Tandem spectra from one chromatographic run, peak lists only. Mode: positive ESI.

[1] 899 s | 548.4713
big peaks (above 40% of base peak)	548.4684
mid-size peaks (10-40%)	219.1701, 270.2776, 271.2769
small peaks (below 10%)	143.1466, 184.8936, 203.1417, 204.1449, 205.1209, 206.1113, 214.2072, 220.1778, 225.1449, 283.1875, 291.1879, 305.2447, 306.9545, 320.9686, 327.9488, 376.2399, 481.2661, 488.0264, 490.7518, 490.9018, 495.8266, 525.5908, 545.3482, 546.3154

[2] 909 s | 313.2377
big peaks (above 40% of base peak)	313.2335
small peaks (below 10%)	123.0041, 123.9729, 162.9654, 167.9345, 170.9929, 172.8159, 175.0236, 176.0280, 181.0865, 189.0081, 198.9929, 225.9817, 233.1496, 236.1956, 238.9874, 251.1190, 255.2360, 265.2144, 269.0334, 269.8698, 271.1672, 277.2109, 289.1646, 290.0782, 293.2359, 297.2028, 311.2094

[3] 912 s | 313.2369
big peaks (above 40% of base peak)	313.2330
mid-size peaks (10-40%)	151.0373
small peaks (below 10%)	95.0942, 98.0219, 120.9007, 125.0590, 143.0774, 152.0376, 171.0049, 174.0479, 180.9821, 183.0578, 198.9873, 213.1016, 226.9806, 240.9700, 241.9875, 245.0064, 257.0836, 278.0063, 282.0063, 284.1159, 294.9221, 298.0132, 308.1900

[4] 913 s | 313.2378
big peaks (above 40% of base peak)	107.0983, 143.0656, 151.0125, 151.0424, 171.0038, 172.8187, 184.8504, 189.0112, 190.9974, 197.1220, 203.2524, 224.9658, 225.8922, 234.8000, 245.0221, 257.0232, 258.9753, 281.0213, 283.1725, 293.8944, 311.1603, 311.1920, 311.2271, 311.2624

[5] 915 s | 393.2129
big peaks (above 40% of base peak)	163.1155, 207.0753, 210.2061, 234.1720, 240.1643, 254.9850, 282.1768, 324.0890, 346.2514, 353.1145, 365.9492, 391.1870, 391.2539

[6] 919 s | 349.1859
big peaks (above 40% of base peak)	349.1814
small peaks (below 10%)	122.0985, 143.0630, 149.0959, 186.0182, 220.0460, 244.7663, 247.0917, 249.2049, 280.9008, 296.9420, 299.1961, 307.1755, 320.8862, 347.1702

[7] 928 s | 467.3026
big peaks (above 40% of base peak)	467.3024
mid-size peaks (10-40%)	465.3084
small peaks (below 10%)	90.9733, 141.9521, 183.1451, 188.9957, 323.1815, 375.8522, 409.4992, 410.3656, 417.6714, 447.3625, 458.1917, 464.1842, 464.8105, 465.2680, 465.3642

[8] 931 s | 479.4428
big peaks (above 40% of base peak)	479.4381
mid-size peaks (10-40%)	225.1343, 321.3227, 421.3542, 422.3593, 461.4232, 462.4289
small peaks (below 10%)	129.9900, 147.9221, 158.9606, 168.0713, 174.0820, 232.1297, 263.1344, 317.2529, 321.2537, 322.3261, 356.4171, 368.0614, 368.1798, 383.2169, 429.3667, 449.2983, 457.1966, 463.4279, 475.5493, 476.3882, 477.1826

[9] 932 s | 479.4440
big peaks (above 40% of base peak)	461.4240, 479.4382
mid-size peaks (10-40%)	225.1417, 321.3222, 421.3593, 422.3597, 462.4314, 463.4408
small peaks (below 10%)	77.8932, 115.0553, 132.0882, 166.1054, 238.0065, 262.7725, 264.8641, 275.1659, 277.1437, 281.2610, 312.9915, 322.3264, 328.7523, 339.2461, 344.7931, 407.4244, 423.7796, 424.3821, 461.2777, 463.4164

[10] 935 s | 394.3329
big peaks (above 40% of base peak)	394.3291
mid-size peaks (10-40%)	392.3115
small peaks (below 10%)	107.9733, 149.0206, 168.9393, 190.1509, 206.0510, 277.2070, 281.8383, 296.1126, 300.0747, 309.1689, 324.1067, 327.2675, 329.0161, 329.2473, 335.1895, 347.1851, 349.1890, 349.8455, 353.2563, 357.1576, 357.2290, 365.8118, 367.8665, 375.2364, 375.2963, 380.7156

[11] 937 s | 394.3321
big peaks (above 40% of base peak)	392.3100, 394.3289
mid-size peaks (10-40%)	190.8729, 233.1490, 261.1260, 334.2491, 350.7088
small peaks (below 10%)	123.0435, 133.9773, 150.0620, 202.1719, 235.1865, 239.2298, 261.1485, 268.2236, 273.1124, 275.1555, 294.9451, 335.1849, 349.1376, 353.8243, 354.0265, 355.8151, 361.8361, 374.7074, 384.8657, 392.1980, 392.2296

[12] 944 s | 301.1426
big peaks (above 40% of base peak)	301.1415
mid-size peaks (10-40%)	151.0397, 245.0797, 283.1726
small peaks (below 10%)	119.0545, 129.0594, 133.0834, 139.0733, 153.0423, 153.1261, 155.1077, 159.0766, 175.1477, 184.8831, 217.0163, 231.1549, 241.1592, 247.1395, 252.9904, 258.2505, 262.8479, 263.2353, 275.2001, 278.8972, 282.2612, 284.1872, 298.2766, 299.1866

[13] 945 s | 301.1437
big peaks (above 40% of base peak)	301.1408
small peaks (below 10%)	109.1057, 119.0849, 161.1391, 165.1660, 171.0027, 184.8870, 186.8939, 188.2241, 199.8900, 226.8897, 245.0736, 248.0319, 255.0490, 256.8992, 263.2221, 267.1342, 275.1240, 282.2710, 283.1734, 283.2014, 284.1754, 288.8666, 291.9123, 299.1505, 299.2693

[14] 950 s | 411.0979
big peaks (above 40% of base peak)	411.0922
small peaks (below 10%)	97.1056, 162.9321, 163.1456, 174.1316, 175.0758, 204.8013, 208.9407, 219.2081, 245.0807, 250.1742, 276.0811, 296.9656, 327.1735, 348.0975, 351.1566, 351.2238, 368.3930, 373.8453, 393.2398, 395.4017, 402.6975, 408.2844, 408.3206, 408.3649, 409.2880, 409.3791

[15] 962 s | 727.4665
big peaks (above 40% of base peak)	727.4612
small peaks (below 10%)	199.0945, 276.2808, 301.1489, 313.2358, 320.8766, 323.0730, 362.9180, 366.2357, 424.4126, 429.2689, 447.8157, 448.1948, 471.8209, 507.0321, 545.0287, 546.8377, 644.3652, 673.8831, 682.2584, 685.4363

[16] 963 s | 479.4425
big peaks (above 40% of base peak)	461.4269, 462.4271
mid-size peaks (10-40%)	125.1053, 169.0398, 178.1252, 182.1481, 182.9361, 193.0735, 224.0911, 225.1398, 226.1352, 227.1374, 233.1490, 244.7720, 321.3160, 326.8888, 356.9686, 359.2398, 371.3707, 413.3549, 419.1739, 421.3570, 422.3550, 448.8203, 463.4316, 471.2995, 476.3294, 477.4508

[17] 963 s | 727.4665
big peaks (above 40% of base peak)	727.4568
small peaks (below 10%)	171.0590, 184.8821, 221.1985, 276.2726, 287.1390, 289.0478, 336.9875, 361.0717, 430.7482, 442.2414, 477.6944, 487.7916, 489.9303, 526.9495, 550.7325, 554.4896, 640.0290, 641.3472, 643.3313, 669.2424, 678.3093, 685.4401, 686.4487, 704.5281, 705.6168, 706.1297, 725.3044

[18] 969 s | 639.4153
big peaks (above 40% of base peak)	639.4077
small peaks (below 10%)	133.0854, 184.8801, 216.9279, 262.1089, 271.1500, 301.1380, 327.3039, 383.8292, 388.8288, 401.9200, 404.9503, 464.3231, 479.0326, 503.1797, 508.8523, 547.0741, 549.7495, 551.0383, 553.3047, 554.2884, 583.2283, 592.9928, 595.1273, 597.1586, 617.3851, 636.3207, 636.5516

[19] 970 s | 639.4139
big peaks (above 40% of base peak)	639.4092
small peaks (below 10%)	106.9501, 121.9910, 141.0541, 167.8213, 199.0901, 199.1112, 212.1384, 215.0822, 257.1447, 261.1336, 262.1059, 347.1710, 400.7321, 420.1625, 468.7256, 472.9234, 473.2351, 511.2126, 531.6730, 553.3071, 583.4644, 590.0936, 609.0511, 620.4208, 627.1266, 636.4467, 637.5920

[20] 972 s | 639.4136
big peaks (above 40% of base peak)	639.4048
small peaks (below 10%)	184.1063, 221.2784, 226.9395, 243.1213, 302.9910, 317.2697, 319.6922, 365.0918, 365.2021, 377.0110, 455.9747, 470.3235, 475.9994, 486.4913, 503.7182, 525.3197, 550.4243, 553.2974, 563.6239, 580.0821, 606.4283, 620.3734, 629.7433, 637.4001

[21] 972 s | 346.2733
big peaks (above 40% of base peak)	245.8974, 251.9169, 295.0613, 316.1682, 324.1058, 346.2711

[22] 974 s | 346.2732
big peaks (above 40% of base peak)	175.1469, 182.9552, 227.0178, 241.2075, 243.1713, 249.1418, 280.2304, 327.1936, 344.1577

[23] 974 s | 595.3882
big peaks (above 40% of base peak)	125.0567, 155.0700, 173.0698, 183.1035, 201.1042, 217.0989, 226.9462, 243.0506, 263.1924, 282.9864, 332.4005, 337.2662, 361.3792, 366.2422, 399.0558, 443.4825, 454.2860, 525.8173, 531.7134, 532.3240
mid-size peaks (10-40%)	265.0265, 271.1497, 388.1459, 523.2249, 551.3228, 553.0533, 562.3599, 584.9258

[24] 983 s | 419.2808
big peaks (above 40% of base peak)	419.2749
small peaks (below 10%)	115.0812, 127.0322, 190.1621, 194.1136, 195.1290, 199.0942, 226.9486, 281.9096, 285.8835, 287.2481, 293.1432, 293.1814, 294.1674, 328.7531, 333.1633, 335.1753, 342.1517, 344.7237, 346.8222, 356.2220, 361.3190, 364.3938, 371.1804, 380.7938, 403.4298, 417.2422, 417.3337

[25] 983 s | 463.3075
big peaks (above 40% of base peak)	127.0322, 158.9658, 171.0623, 172.0660, 173.0764, 178.1710, 188.0634, 189.8603, 215.0908, 219.0938, 231.1787, 251.1634, 282.0633, 337.1578, 364.2000, 391.1360, 391.2019, 391.8134, 394.2124, 429.8250, 460.3004
mid-size peaks (10-40%)	139.1082, 199.0886, 244.1226, 253.1514, 314.1059, 362.9059, 404.9824

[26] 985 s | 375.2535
big peaks (above 40% of base peak)	375.2504
small peaks (below 10%)	45.0533, 142.0010, 167.1179, 214.1605, 216.1867, 238.9105, 249.1014, 252.8885, 255.7833, 267.7911, 279.1824, 279.8779, 292.9430, 305.1558, 306.1668, 317.1875, 334.2902, 335.3318, 338.1002, 349.8941, 356.1091, 357.3421, 359.1333, 368.1875, 368.8141, 371.2415, 373.2149

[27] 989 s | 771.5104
big peaks (above 40% of base peak)	771.5037
mid-size peaks (10-40%)	158.9659, 226.9511, 265.9609, 362.9290, 493.2769, 520.3071
small peaks (below 10%)	110.1038, 145.9608, 149.1303, 181.8456, 202.1616, 203.0568, 236.2419, 291.8951, 300.2168, 301.2246, 355.1151, 374.8556, 397.2535, 494.2800, 519.2823, 703.1426, 705.4720, 767.5320, 768.6132, 769.1706, 769.7092

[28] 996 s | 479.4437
big peaks (above 40% of base peak)	421.3581, 461.4249
mid-size peaks (10-40%)	125.1072, 225.1404, 226.1401, 321.3238, 422.3631, 423.3823, 462.4310, 477.2906
small peaks (below 10%)	53.9563, 115.0553, 117.0731, 154.0479, 154.9881, 185.9258, 192.9909, 210.1133, 261.1940, 308.1511, 371.1795, 393.1452, 421.4238, 436.4059, 460.3763, 463.2891, 463.4247, 476.3823

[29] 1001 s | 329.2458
big peaks (above 40% of base peak)	329.2415
mid-size peaks (10-40%)	261.1384, 269.1944, 285.2787, 286.2800, 287.2822, 303.2876
small peaks (below 10%)	103.0769, 115.0239, 127.0393, 133.0837, 136.0480, 142.8566, 151.1450, 153.1237, 216.7995, 245.8398, 246.8707, 246.8957, 248.2486, 268.2738, 282.2743, 283.2855, 283.8922, 299.1699, 313.1968, 327.2361, 327.3265

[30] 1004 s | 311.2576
big peaks (above 40% of base peak)	311.2548
mid-size peaks (10-40%)	309.1961
small peaks (below 10%)	95.0846, 106.9460, 173.8933, 192.1133, 232.1604, 242.8836, 267.8893, 268.1956, 273.8840, 309.1255

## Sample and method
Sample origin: Peltigera hymenina (lichen)
Instrument: maXis
This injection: method: UHPLC C18, Maxis Q-TOF, positive ESI; extract: 50:50 acetonitrile/water; material: lichen surface scrape
Title: Peltigera sp Lichen Average Surface Scrape
